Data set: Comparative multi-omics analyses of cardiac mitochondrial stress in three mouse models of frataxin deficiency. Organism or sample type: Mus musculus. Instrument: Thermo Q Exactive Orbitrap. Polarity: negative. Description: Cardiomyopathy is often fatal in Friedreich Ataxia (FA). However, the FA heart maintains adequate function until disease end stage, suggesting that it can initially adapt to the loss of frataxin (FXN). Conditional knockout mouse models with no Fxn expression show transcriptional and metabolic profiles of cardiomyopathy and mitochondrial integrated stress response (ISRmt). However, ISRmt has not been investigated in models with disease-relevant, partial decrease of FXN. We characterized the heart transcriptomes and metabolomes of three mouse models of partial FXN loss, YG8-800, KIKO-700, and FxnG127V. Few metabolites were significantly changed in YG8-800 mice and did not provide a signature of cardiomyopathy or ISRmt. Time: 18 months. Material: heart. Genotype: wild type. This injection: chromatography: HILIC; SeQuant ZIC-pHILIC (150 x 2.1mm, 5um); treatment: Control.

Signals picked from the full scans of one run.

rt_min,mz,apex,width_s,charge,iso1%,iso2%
17.98,142.020,2.5e5,89,-,-,-
17.98,256.992,1.1e5,129,-,-,-
17.98,292.958,7.3e4,128,-,-,-
17.98,214.981,6.7e4,140,-,-,-
17.98,141.022,3.9e4,69,-,-,-
17.98,118.918,3.9e4,148,-,-,-
18.03,283.029,6.2e4,61,-,-,-
18.03,365.032,2.6e4,92,-,-,-
18.07,138.980,3.5e4,19,-,-,-
18.10,133.014,2.3e5,18,-,-,-
18.10,103.004,1.8e5,18,-,-,-
18.10,103.999,6.9e4,14,-,-,-
18.12,89.996,7.9e4,22,-,-,-
18.14,92.011,3.6e5,18,-,-,-
18.14,85.004,3.6e5,23,-,-,-
18.17,113.036,3.2e5,12,-,-,-
18.21,154.975,1.4e5,26,-,-,-
18.24,91.004,8.5e4,32,-,-,-
18.24,153.991,5.4e4,28,-,-,-
18.24,124.004,3.4e4,10,-,-,-
18.35,113.036,3.9e5,14,-,-,-
18.35,86.025,2.3e5,22,-,-,-
18.35,91.030,1.9e5,19,-,-,-
18.40,134.895,4.4e4,32,-,-,-
18.40,161.914,4.1e4,16,-,-,-
18.44,201.906,5.0e4,21,-,-,-
18.44,159.965,3.6e4,18,-,-,-
18.44,142.014,3.0e4,8,-,-,-
18.44,118.952,2.7e4,23,-,-,-
18.46,119.038,3.4e4,11,-,-,-
18.49,184.986,3.4e4,19,-,-,-
18.51,139.004,3.2e4,26,-,-,-
18.53,346.056,6.3e4,29,-,-,-
18.53,176.984,3.7e4,21,-,-,-
18.56,270.102,8.2e4,25,-,-,-
18.56,172.970,5.6e4,12,-,-,-
18.56,426.022,5.1e4,16,-,-,-
18.56,194.946,4.7e4,25,-,-,-
18.56,78.959,4.6e4,30,-,-,-
18.56,182.989,4.5e4,22,-,-,-
18.56,173.009,4.1e4,21,-,-,-
18.56,176.936,3.2e4,22,-,-,-
18.56,242.985,2.6e4,23,-,-,-
18.58,181.947,1.9e5,20,-,-,-
18.58,94.981,1.7e5,25,-,-,-
18.58,137.004,1.4e5,14,-,-,-
18.58,191.020,1.3e5,18,-,-,-
18.58,143.991,1.1e5,25,1,12,-
18.58,101.981,8.3e4,20,-,-,-
18.58,263.035,7.8e4,14,-,-,-
18.58,100.986,7.2e4,29,-,-,-
18.58,204.971,5.4e4,27,-,-,-
18.58,174.947,5.2e4,23,-,-,-
18.58,216.928,5.2e4,26,-,-,-
18.58,119.947,4.8e4,16,-,-,-
18.58,256.992,4.5e4,12,-,-,-
18.58,395.090,4.0e4,25,-,-,-
18.58,166.054,3.5e4,22,-,-,-
18.58,227.202,2.8e4,25,-,-,-
18.58,188.939,2.8e4,22,-,-,-
18.58,207.945,2.7e4,18,-,-,-
18.58,393.093,2.6e4,26,-,-,-
18.58,87.045,2.6e4,32,-,-,-
18.60,255.233,1.0e5,23,-,-,-
18.60,142.999,2.6e4,22,-,-,-
18.62,124.004,9.7e4,19,-,-,-
18.65,87.020,2.2e5,10,-,-,-
18.67,186.079,2.8e4,8,-,-,-
18.69,132.057,3.8e5,9,-,-,-
18.69,145.052,3.6e5,8,-,-,-
18.69,130.041,3.6e5,8,-,-,-
18.69,94.005,3.4e5,10,-,-,-
18.69,104.025,3.3e5,8,-,-,-
18.69,131.036,3.0e5,8,-,-,-
18.69,94.030,2.1e5,8,-,-,-
18.69,133.041,2.0e5,5,-,-,-
18.69,114.936,1.7e5,5,-,-,-
18.69,147.068,1.6e5,8,-,-,-
18.69,108.057,1.5e5,8,-,-,-
18.69,135.056,1.4e5,9,-,-,-
18.69,157.052,1.0e5,9,-,-,-
18.69,249.978,1.0e5,9,-,-,-
18.69,144.057,9.0e4,8,-,-,-
18.69,135.068,8.6e4,9,-,-,-
18.69,116.935,7.5e4,5,-,-,-
18.69,216.089,4.3e4,12,-,-,-
18.69,122.072,4.0e4,8,-,-,-
18.69,230.068,3.4e4,6,-,-,-
18.69,127.023,3.1e4,10,-,-,-
18.69,238.058,3.0e4,8,-,-,-
18.69,167.065,2.6e4,7,-,-,-
18.71,232.975,1.2e5,10,-,-,-
18.71,291.989,4.0e4,8,-,-,-
18.71,141.019,3.5e4,12,-,-,-
18.73,127.999,2.3e5,16,-,-,-
18.73,97.988,2.9e4,8,-,-,-
18.75,77.013,3.0e4,22,-,-,-
18.75,73.996,2.5e4,9,-,-,-
18.80,115.004,3.7e5,13,-,-,-
18.80,159.010,5.3e4,10,-,-,-
